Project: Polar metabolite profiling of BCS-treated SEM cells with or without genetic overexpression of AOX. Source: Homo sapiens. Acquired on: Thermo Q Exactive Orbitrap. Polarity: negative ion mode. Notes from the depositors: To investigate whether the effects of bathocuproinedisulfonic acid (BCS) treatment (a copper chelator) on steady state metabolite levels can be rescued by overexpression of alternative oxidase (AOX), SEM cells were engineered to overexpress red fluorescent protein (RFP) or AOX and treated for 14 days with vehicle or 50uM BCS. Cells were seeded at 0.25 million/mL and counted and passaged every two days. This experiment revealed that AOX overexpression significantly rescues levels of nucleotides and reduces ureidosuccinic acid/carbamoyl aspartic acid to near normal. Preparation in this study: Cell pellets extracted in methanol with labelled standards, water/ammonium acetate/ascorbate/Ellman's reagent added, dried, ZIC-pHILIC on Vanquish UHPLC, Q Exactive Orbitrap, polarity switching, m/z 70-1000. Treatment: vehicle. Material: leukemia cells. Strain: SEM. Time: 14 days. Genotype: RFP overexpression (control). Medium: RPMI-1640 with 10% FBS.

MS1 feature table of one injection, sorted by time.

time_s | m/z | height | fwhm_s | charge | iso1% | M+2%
116 | 236.484 | 1.6e5 | 4 | - | - | -
116 | 241.181 | 1.6e5 | 7 | - | - | -
116 | 227.997 | 1.2e5 | 4 | - | - | -
116 | 295.155 | 1.2e5 | 3 | - | - | -
116 | 486.940 | 1.2e5 | 3 | - | - | -
116 | 255.197 | 7.9e4 | 4 | - | - | -
117 | 393.022 | 7.7e5 | 10 | - | - | -
118 | 269.139 | 1.2e6 | 6 | 1 | 17 | -
118 | 185.155 | 7.8e5 | 9 | 1 | 17 | -
118 | 251.483 | 5.6e5 | 9 | 2 | 17 | -
118 | 402.021 | 5.2e5 | 7 | - | - | -
118 | 551.957 | 3.3e5 | 11 | - | - | -
118 | 503.972 | 2.9e5 | 10 | - | - | -
118 | 216.124 | 2.9e5 | 9 | - | - | -
118 | 210.041 | 2.7e5 | 15 | - | - | -
118 | 252.481 | 2.6e5 | 9 | - | - | -
118 | 277.181 | 1.8e5 | 10 | - | - | -
118 | 843.565 | 1.6e5 | 6 | - | - | -
118 | 673.486 | 1.4e5 | 12 | - | - | -
118 | 285.207 | 1.2e5 | 8 | - | - | -
118 | 229.144 | 1.1e5 | 9 | - | - | -
118 | 469.365 | 1.1e5 | 5 | - | - | -
118 | 240.033 | 1.0e5 | 4 | - | - | -
118 | 273.478 | 9.4e4 | 7 | - | - | -
118 | 297.243 | 9.0e4 | 7 | - | - | -
118 | 762.553 | 8.6e4 | 7 | - | - | -
118 | 201.150 | 8.4e4 | 7 | - | - | -
119 | 349.978 | 7.0e5 | 10 | - | - | -
119 | 267.160 | 1.9e5 | 5 | - | - | -
119 | 258.008 | 5.7e5 | 7 | 1 | 15 | -
119 | 350.985 | 5.6e5 | 9 | - | - | -
119 | 860.616 | 5.3e5 | 13 | 1 | 52 | -
119 | 639.901 | 4.1e5 | 9 | - | - | -
119 | 575.995 | 2.8e5 | 6 | - | - | -
119 | 211.134 | 2.7e5 | 12 | - | - | -
119 | 209.155 | 2.0e5 | 10 | - | - | -
119 | 187.134 | 1.6e5 | 12 | - | - | -
119 | 112.985 | 1.4e5 | 12 | - | - | -
119 | 243.196 | 1.4e5 | 4 | - | - | -
119 | 251.165 | 1.3e5 | 5 | - | - | -
119 | 515.990 | 1.2e5 | 8 | - | - | -
119 | 464.315 | 1.2e5 | 7 | - | - | -
119 | 422.012 | 9.5e4 | 6 | - | - | -
119 | 671.467 | 7.6e4 | 4 | - | - | -
119 | 335.223 | 7.5e4 | 8 | - | - | -
119 | 378.023 | 7.3e4 | 4 | - | - | -
119 | 655.309 | 6.9e4 | 4 | - | - | -
119 | 646.988 | 6.6e4 | 4 | - | - | -
119 | 319.229 | 6.4e4 | 6 | - | - | -
120 | 253.144 | 3.2e5 | 7 | - | - | -
120 | 356.118 | 1.2e5 | 5 | - | - | -
121 | 763.566 | 1.3e6 | 15 | 1 | 49 | -
121 | 213.150 | 2.7e5 | 12 | - | - | -
121 | 499.100 | 2.1e5 | 9 | 1 | 38 | -
121 | 215.129 | 1.3e5 | 15 | - | - | -
121 | 477.080 | 1.1e5 | 6 | - | - | -
121 | 270.171 | 1.1e5 | 7 | - | - | -
121 | 823.590 | 1.0e5 | 22 | - | - | -
121 | 307.213 | 9.7e4 | 7 | - | - | -
121 | 93.019 | 9.2e4 | 6 | - | - | -
122 | 376.973 | 2.9e5 | 8 | - | - | -
122 | 485.085 | 9.4e4 | 9 | - | - | -
122 | 288.994 | 6.8e4 | 6 | - | - | -
122 | 226.181 | 3.7e5 | 10 | 1 | 18 | -
122 | 262.064 | 2.7e5 | 9 | 1 | 18 | 39
122 | 227.038 | 1.1e5 | 6 | - | - | -
122 | 138.002 | 9.7e4 | 9 | - | - | -
122 | 183.139 | 9.4e4 | 13 | - | - | -
122 | 765.533 | 7.5e4 | 7 | - | - | -
122 | 285.134 | 6.6e4 | 7 | - | - | -
122 | 311.152 | 5.5e4 | 3 | - | - | -
123 | 332.984 | 3.5e5 | 7 | 1 | 15 | -
123 | 480.310 | 2.7e5 | 10 | 1 | 23 | -
123 | 500.278 | 7.6e4 | 7 | - | - | -
123 | 287.223 | 6.6e4 | 10 | - | - | -
124 | 354.962 | 7.1e5 | 9 | 1 | 15 | 39
124 | 584.358 | 5.2e5 | 9 | 1 | 33 | 7
124 | 591.944 | 2.8e5 | 9 | 1 | 22 | -
124 | 306.994 | 1.1e5 | 7 | - | - | -
124 | 728.563 | 1.0e5 | 28 | - | - | -
124 | 179.995 | 7.9e4 | 9 | - | - | -
124 | 345.002 | 6.1e4 | 6 | - | - | -
125 | 301.011 | 1.4e5 | 8 | 1 | 11 | -
125 | 437.267 | 1.1e5 | 9 | - | - | -
125 | 478.294 | 6.8e4 | 11 | - | - | -
125 | 212.012 | 1.2e6 | 7 | - | - | -
125 | 270.207 | 7.5e5 | 9 | 1 | 19 | -
125 | 498.289 | 7.0e5 | 9 | 1 | 28 | -
125 | 482.254 | 3.6e5 | 16 | 2 | 61 | -
125 | 214.009 | 3.3e5 | 7 | - | - | -
125 | 221.082 | 2.7e5 | 7 | - | - | -
125 | 149.010 | 2.6e5 | 10 | - | - | -
125 | 166.040 | 2.5e5 | 10 | - | - | -
125 | 153.092 | 1.6e5 | 15 | - | - | -
125 | 155.108 | 1.3e5 | 22 | - | - | -
125 | 481.247 | 1.0e5 | 7 | - | - | -
125 | 778.578 | 9.8e4 | 31 | - | - | -
125 | 256.155 | 9.0e4 | 7 | - | - | -
125 | 149.097 | 8.9e4 | 7 | - | - | -
125 | 113.061 | 7.9e4 | 22 | - | - | -
125 | 236.105 | 7.7e4 | 24 | - | - | -
125 | 435.252 | 6.8e4 | 12 | - | - | -
125 | 774.550 | 6.2e4 | 6 | - | - | -
125 | 769.563 | 6.1e4 | 15 | - | - | -
125 | 873.610 | 6.0e4 | 13 | - | - | -
126 | 318.968 | 1.7e5 | 9 | 1 | 12 | -
126 | 582.342 | 1.5e5 | 10 | 1 | 37 | -
126 | 303.948 | 1.1e5 | 8 | - | - | -
126 | 240.161 | 1.1e5 | 9 | - | - | -
126 | 242.052 | 6.2e4 | 6 | - | - | -
127 | 201.113 | 4.5e5 | 9 | - | - | -
127 | 177.092 | 3.7e5 | 9 | - | - | -
127 | 199.134 | 2.0e5 | 19 | - | - | -
127 | 279.045 | 1.7e5 | 6 | 1 | 9 | -
127 | 249.171 | 1.4e5 | 12 | - | - | -
127 | 362.958 | 1.2e5 | 9 | - | - | -
127 | 227.129 | 1.0e5 | 16 | - | - | -
127 | 125.097 | 9.7e4 | 12 | - | - | -
127 | 169.123 | 9.2e4 | 22 | - | - | -
127 | 282.021 | 8.5e4 | 7 | - | - | -
127 | 241.108 | 7.0e4 | 15 | - | - | -
127 | 896.607 | 6.9e4 | 6 | - | - | -
127 | 323.035 | 6.8e4 | 7 | - | - | -
127 | 279.000 | 6.0e4 | 9 | - | - | -
128 | 446.898 | 6.3e4 | 9 | - | - | -
128 | 344.027 | 3.9e5 | 7 | 1 | 14 | 13
128 | 556.327 | 3.8e5 | 9 | 1 | 22 | -
128 | 256.192 | 2.9e5 | 6 | - | - | -
128 | 471.069 | 1.9e5 | 6 | - | - | -
128 | 215.165 | 1.4e5 | 9 | - | - | -
128 | 211.098 | 1.2e5 | 10 | - | - | -
128 | 155.071 | 1.2e5 | 33 | - | - | -
128 | 463.064 | 1.0e5 | 9 | 1 | 18 | -
128 | 409.236 | 9.9e4 | 9 | - | - | -
128 | 700.532 | 8.2e4 | 16 | - | - | -
128 | 272.187 | 6.9e4 | 6 | - | - | -
128 | 139.076 | 6.8e4 | 13 | - | - | -
128 | 316.040 | 6.2e4 | 9 | - | - | -
128 | 389.127 | 6.1e4 | 7 | - | - | -
128 | 329.234 | 5.6e4 | 7 | - | - | -
129 | 272.050 | 6.3e4 | 9 | - | - | -
130 | 214.018 | 3.5e5 | 7 | - | - | -
130 | 214.181 | 1.7e5 | 9 | - | - | -
130 | 184.020 | 1.5e5 | 6 | - | - | -
130 | 168.984 | 1.3e5 | 7 | - | - | -
130 | 170.986 | 1.2e5 | 7 | - | - | -
130 | 163.113 | 1.1e5 | 28 | - | - | -
130 | 347.054 | 9.7e4 | 10 | - | - | -
130 | 329.176 | 8.6e4 | 8 | - | - | -
130 | 263.023 | 7.7e4 | 8 | - | - | -
130 | 167.108 | 7.0e4 | 12 | - | - | -
130 | 471.262 | 6.9e4 | 15 | - | - | -
130 | 256.028 | 5.8e4 | 7 | - | - | -
131 | 378.023 | 1.9e5 | 7 | - | - | -
131 | 307.112 | 1.4e5 | 6 | 1 | 12 | -
131 | 465.019 | 9.5e4 | 7 | 1 | 18 | -
131 | 393.981 | 7.5e5 | 7 | 1 | 16 | 7
131 | 197.996 | 6.1e5 | 7 | - | - | -
131 | 302.061 | 3.6e5 | 9 | 1 | 16 | -
131 | 185.118 | 2.8e5 | 22 | - | - | -
131 | 224.039 | 2.6e5 | 7 | - | - | -
131 | 272.062 | 2.4e5 | 6 | - | - | -
131 | 136.040 | 2.0e5 | 10 | - | - | -
131 | 141.092 | 1.8e5 | 19 | - | - | -
131 | 154.006 | 1.2e5 | 7 | - | - | -
131 | 113.024 | 6.6e4 | 13 | - | - | -
131 | 254.052 | 6.6e4 | 6 | - | - | -
131 | 151.010 | 6.4e4 | 6 | - | - | -
131 | 257.139 | 5.9e4 | 21 | - | - | -
131 | 465.145 | 5.9e4 | 8 | - | - | -
132 | 346.051 | 6.8e5 | 8 | - | - | -
132 | 285.219 | 2.0e5 | 6 | 1 | 19 | -
132 | 268.028 | 1.2e5 | 7 | - | - | -
132 | 349.992 | 1.1e5 | 5 | - | - | -
132 | 438.991 | 5.8e4 | 12 | - | - | -
133 | 197.987 | 1.1e6 | 37 | 1 | 10 | 14
133 | 138.020 | 8.1e5 | 40 | - | - | -
133 | 121.029 | 7.8e5 | 49 | 1 | 7 | -
133 | 182.038 | 5.2e5 | 10 | 1 | 10 | 33
133 | 279.233 | 2.0e5 | 3 | - | - | -
133 | 257.981 | 1.8e5 | 3 | - | - | -
133 | 187.098 | 1.7e5 | 33 | - | - | -
133 | 321.001 | 1.2e5 | 9 | - | - | -
133 | 213.023 | 1.1e5 | 7 | - | - | -
133 | 517.988 | 9.6e4 | 9 | 1 | 35 | 39
133 | 145.123 | 9.3e4 | 16 | - | - | -
133 | 289.932 | 9.2e4 | 9 | - | - | -
133 | 103.040 | 8.3e4 | 59 | - | - | -
133 | 241.192 | 8.0e4 | 7 | - | - | -
133 | 197.118 | 7.3e4 | 12 | - | - | -
133 | 201.150 | 6.9e4 | 7 | - | - | -
133 | 182.009 | 6.7e4 | 18 | - | - | -
133 | 261.946 | 6.2e4 | 7 | - | - | -
134 | 448.307 | 6.0e5 | 9 | 1 | 30 | -
134 | 295.898 | 4.5e5 | 9 | 1 | 10 | 34
134 | 413.064 | 3.8e5 | 7 | 1 | 23 | 7
134 | 366.063 | 3.3e5 | 7 | 1 | 19 | 4
134 | 322.073 | 2.6e5 | 6 | 1 | 20 | -
134 | 184.017 | 1.7e5 | 7 | - | - | -
134 | 243.174 | 1.4e5 | 6 | - | - | -
134 | 213.113 | 8.2e4 | 18 | - | - | -
134 | 746.564 | 8.0e4 | 18 | - | - | -
134 | 268.073 | 7.6e4 | 4 | - | - | -
134 | 186.014 | 6.5e4 | 6 | - | - | -
134 | 125.061 | 6.4e4 | 15 | - | - | -
134 | 233.039 | 6.1e4 | 10 | - | - | -
136 | 312.055 | 5.3e5 | 9 | 1 | 16 | 6
136 | 135.945 | 2.5e5 | 100 | - | - | -
136 | 681.047 | 1.2e5 | 6 | 1 | 41 | -
136 | 155.019 | 8.0e4 | 6 | - | - | -
136 | 187.061 | 7.2e4 | 12 | - | - | -
136 | 126.905 | 6.9e4 | 10 | - | - | -
136 | 260.493 | 6.3e4 | 9 | - | - | -
136 | 806.560 | 5.8e4 | 6 | - | - | -
136 | 369.074 | 5.6e4 | 7 | - | - | -
136 | 181.087 | 5.5e4 | 15 | - | - | -
136 | 551.941 | 5.5e4 | 12 | - | - | -
137 | 265.029 | 2.0e5 | 5 | - | - | -
137 | 268.065 | 1.8e5 | 7 | 1 | 20 | -
137 | 536.044 | 1.1e5 | 6 | 1 | 26 | -
137 | 341.281 | 9.2e4 | 7 | - | - | -
137 | 145.087 | 2.2e5 | 9 | - | - | -
137 | 514.284 | 1.9e5 | 6 | 1 | 22 | -
137 | 147.030 | 1.8e5 | 87 | - | - | -
137 | 88.004 | 1.0e5 | 30 | - | - | -
137 | 182.989 | 8.0e4 | 19 | - | - | -
137 | 154.026 | 7.5e4 | 6 | - | - | -
137 | 535.024 | 6.7e4 | 4 | - | - | -
137 | 150.998 | 6.1e4 | 7 | - | - | -
138 | 561.970 | 3.0e5 | 6 | 1 | 31 | 15
138 | 449.048 | 2.3e5 | 6 | 1 | 19 | -
139 | 171.103 | 8.0e5 | 16 | - | - | -
139 | 178.984 | 3.1e5 | 6 | - | - | -
139 | 318.985 | 3.0e5 | 6 | 1 | 14 | -
139 | 185.028 | 2.1e5 | 7 | - | - | -
139 | 207.012 | 2.0e5 | 7 | - | - | -
139 | 149.000 | 2.0e5 | 7 | - | - | -
139 | 150.020 | 2.0e5 | 6 | - | - | -
139 | 148.987 | 1.9e5 | 9 | - | - | -
139 | 149.042 | 1.2e5 | 9 | - | - | -
139 | 148.945 | 8.8e4 | 6 | - | - | -
139 | 149.991 | 7.6e4 | 7 | - | - | -
139 | 336.996 | 7.3e4 | 9 | - | - | -
139 | 274.000 | 7.1e4 | 6 | - | - | -
139 | 232.044 | 6.9e4 | 3 | - | - | -
139 | 244.028 | 6.8e4 | 4 | - | - | -
139 | 245.039 | 6.1e4 | 4 | - | - | -
140 | 241.085 | 1.7e5 | 3 | - | - | -
140 | 285.126 | 1.0e5 | 4 | - | - | -
140 | 547.954 | 8.1e4 | 3 | - | - | -
140 | 281.160 | 6.3e4 | 4 | - | - | -
140 | 425.082 | 6.3e4 | 6 | - | - | -
140 | 355.224 | 6.2e4 | 6 | - | - | -
140 | 236.002 | 1.4e6 | 4 | 1 | 7 | 3
140 | 503.981 | 1.2e6 | 5 | 1 | 20 | 8
140 | 126.996 | 1.1e6 | 7 | - | - | -
140 | 192.013 | 8.3e5 | 7 | - | - | -
140 | 197.012 | 5.8e5 | 7 | - | - | -
140 | 157.087 | 5.6e5 | 10 | - | - | -
140 | 183.103 | 5.0e5 | 7 | - | - | -
140 | 279.992 | 4.3e5 | 4 | 1 | 11 | -
140 | 443.038 | 4.2e5 | 4 | 1 | 22 | -
140 | 277.029 | 4.0e5 | 5 | 1 | 9 | -
140 | 256.155 | 3.5e5 | 4 | 1 | 13 | -
140 | 206.004 | 3.0e5 | 4 | - | - | -
140 | 398.230 | 2.7e5 | 4 | 1 | 24 | -
140 | 169.087 | 2.7e5 | 31 | - | - | -
140 | 163.077 | 2.3e5 | 7 | - | - | -
140 | 159.103 | 1.9e5 | 19 | - | - | -
140 | 127.076 | 1.9e5 | 16 | - | - | -
140 | 149.994 | 1.7e5 | 9 | - | - | -
140 | 219.023 | 1.6e5 | 6 | - | - | -
140 | 545.973 | 1.5e5 | 4 | 1 | 17 | -
140 | 423.965 | 1.3e5 | 7 | - | - | -
140 | 149.061 | 1.3e5 | 7 | - | - | -
140 | 122.025 | 1.2e5 | 83 | - | - | -
140 | 381.092 | 1.2e5 | 6 | - | - | -
140 | 154.087 | 1.1e5 | 12 | - | - | -
140 | 111.045 | 1.0e5 | 18 | - | - | -
140 | 176.035 | 9.9e4 | 6 | - | - | -
140 | 529.997 | 9.6e4 | 6 | - | - | -
140 | 560.993 | 8.9e4 | 5 | - | - | -
140 | 302.990 | 8.7e4 | 4 | - | - | -
140 | 399.048 | 8.5e4 | 4 | - | - | -
140 | 300.158 | 8.4e4 | 3 | - | - | -
140 | 480.975 | 7.0e4 | 4 | - | - | -
140 | 201.077 | 6.8e4 | 15 | - | - | -
140 | 425.962 | 6.2e4 | 4 | - | - | -
140 | 424.967 | 5.9e4 | 4 | - | - | -
141 | 254.698 | 2.1e5 | 4 | - | - | -
141 | 258.171 | 1.8e5 | 6 | 1 | 21 | -
141 | 421.017 | 1.7e5 | 4 | 1 | 41 | -
141 | 232.024 | 1.2e5 | 6 | - | - | -
141 | 526.165 | 1.0e5 | 3 | - | - | -
141 | 312.996 | 8.7e4 | 13 | - | - | -
141 | 464.302 | 8.5e4 | 3 | - | - | -
141 | 547.077 | 7.8e4 | 7 | - | - | -
141 | 362.995 | 6.3e4 | 4 | - | - | -
141 | 466.987 | 5.5e4 | 29 | - | - | -
142 | 165.067 | 1.3e6 | 6 | 1 | 10 | -
142 | 237.052 | 1.2e6 | 3 | 1 | 9 | -
142 | 121.041 | 1.2e6 | 6 | - | - | -
142 | 214.145 | 1.1e6 | 6 | - | - | -
142 | 461.041 | 7.2e5 | 4 | 1 | 21 | 3
142 | 177.031 | 4.7e5 | 7 | - | - | -
142 | 490.881 | 4.3e5 | 4 | 1 | 19 | 24
142 | 173.118 | 3.5e5 | 12 | - | - | -
142 | 518.051 | 2.2e5 | 3 | 1 | 20 | -
142 | 185.082 | 2.1e5 | 49 | - | - | -
142 | 168.012 | 1.9e5 | 87 | - | - | -
142 | 131.071 | 1.8e5 | 47 | - | - | -
142 | 199.098 | 1.8e5 | 21 | - | - | -
142 | 549.950 | 1.7e5 | 6 | 1 | 24 | -
142 | 241.145 | 1.7e5 | 6 | - | - | -
142 | 151.051 | 1.6e5 | 6 | - | - | -
142 | 483.023 | 1.5e5 | 10 | - | - | -
142 | 435.033 | 1.5e5 | 4 | 1 | 32 | -
142 | 107.061 | 1.3e5 | 4 | - | - | -
142 | 475.111 | 1.2e5 | 3 | - | - | -
142 | 515.981 | 1.1e5 | 4 | - | - | -
142 | 259.033 | 1.1e5 | 4 | - | - | -
142 | 133.041 | 1.0e5 | 4 | - | - | -
142 | 270.044 | 1.0e5 | 6 | - | - | -
142 | 385.034 | 9.2e4 | 5 | - | - | -
142 | 125.097 | 9.0e4 | 6 | - | - | -
142 | 190.145 | 8.6e4 | 4 | - | - | -
142 | 497.093 | 8.2e4 | 4 | - | - | -
142 | 109.041 | 7.3e4 | 15 | - | - | -
142 | 348.978 | 7.1e4 | 6 | - | - | -
142 | 364.991 | 7.1e4 | 6 | - | - | -
142 | 339.157 | 6.5e4 | 7 | - | - | -
142 | 344.036 | 6.4e4 | 4 | - | - | -
142 | 501.664 | 6.1e4 | 3 | - | - | -
142 | 243.124 | 5.8e4 | 6 | - | - | -
142 | 257.176 | 5.7e4 | 4 | - | - | -
142 | 138.986 | 5.6e4 | 9 | - | - | -
143 | 394.965 | 8.8e5 | 3 | 1 | 17 | -
143 | 257.981 | 1.7e5 | 4 | - | - | -
143 | 429.022 | 1.0e5 | 6 | - | - | -
143 | 522.237 | 6.3e4 | 7 | 2 | 72 | -
143 | 306.985 | 3.9e5 | 4 | - | - | -
143 | 297.153 | 3.3e5 | 3 | - | - | -
143 | 646.988 | 3.2e5 | 4 | 1 | 41 | 16
143 | 242.013 | 2.2e5 | 3 | - | - | -
143 | 575.995 | 1.9e5 | 4 | - | - | -
143 | 243.160 | 1.2e5 | 5 | - | - | -
143 | 547.962 | 1.1e5 | 3 | - | - | -
143 | 146.025 | 1.1e5 | 46 | - | - | -
143 | 123.009 | 8.7e4 | 15 | - | - | -
143 | 347.035 | 8.1e4 | 4 | - | - | -
143 | 200.129 | 6.7e4 | 9 | - | - | -
145 | 93.034 | 3.0e5 | 55 | - | - | -
145 | 178.984 | 2.9e5 | 13 | - | - | -
145 | 187.061 | 1.3e5 | 30 | - | - | -
145 | 145.123 | 6.1e4 | 20 | - | - | -
146 | 199.007 | 1.6e5 | 15 | - | - | -
148 | 125.061 | 7.2e4 | 17 | - | - | -
148 | 871.596 | 6.5e4 | 12 | - | - | -
148 | 115.004 | 6.1e4 | 18 | - | - | -
149 | 143.108 | 1.0e6 | 9 | - | - | -
149 | 172.991 | 1.6e5 | 11 | - | - | -
149 | 170.991 | 7.8e4 | 6 | - | - | -
149 | 218.985 | 6.1e4 | 8 | - | - | -
151 | 178.984 | 4.1e5 | 17 | - | - | -
151 | 148.988 | 2.5e5 | 12 | - | - | -
151 | 151.000 | 9.5e4 | 15 | - | - | -
151 | 172.142 | 7.6e4 | 17 | - | - | -
151 | 213.150 | 7.4e4 | 23 | - | - | -
152 | 166.054 | 4.7e5 | 119 | - | - | -
152 | 178.928 | 1.6e5 | 21 | - | - | -
152 | 137.024 | 1.2e5 | 29 | - | - | -
152 | 136.016 | 1.0e5 | 12 | - | - | -
152 | 148.945 | 1.0e5 | 17 | - | - | -
152 | 149.002 | 7.1e4 | 8 | - | - | -
152 | 227.129 | 7.0e4 | 3 | - | - | -
152 | 179.059 | 7.0e4 | 6 | - | - | -
152 | 171.012 | 6.5e4 | 14 | - | - | -
152 | 161.046 | 5.7e4 | 15 | - | - | -
154 | 151.040 | 4.5e5 | 38 | 1 | 9 | -
154 | 381.981 | 3.0e5 | 15 | 1 | 13 | 12
154 | 137.036 | 1.4e5 | 65 | - | - | -
154 | 127.040 | 8.1e4 | 72 | - | - | -
154 | 113.024 | 7.4e4 | 39 | - | - | -
155 | 149.000 | 3.7e5 | 53 | - | - | -
155 | 71.014 | 9.7e4 | 74 | - | - | -
155 | 93.019 | 7.9e4 | 18 | - | - | -
157 | 148.988 | 2.9e5 | 6 | - | - | -
157 | 179.055 | 2.4e5 | 9 | - | - | -
157 | 74.991 | 2.3e5 | 46 | - | - | -
157 | 172.958 | 2.0e5 | 6 | - | - | -
157 | 171.066 | 1.6e5 | 88 | - | - | -
157 | 182.988 | 9.5e4 | 26 | - | - | -
157 | 93.001 | 8.6e4 | 54 | - | - | -
157 | 200.174 | 7.1e4 | 23 | - | - | -
157 | 133.017 | 5.6e4 | 15 | - | - | -
157 | 269.139 | 5.5e4 | 4 | - | - | -
158 | 143.071 | 2.6e5 | 69 | - | - | -
158 | 222.992 | 9.4e4 | 12 | - | - | -
158 | 764.568 | 7.7e4 | 9 | - | - | -
158 | 179.976 | 6.0e4 | 18 | - | - | -
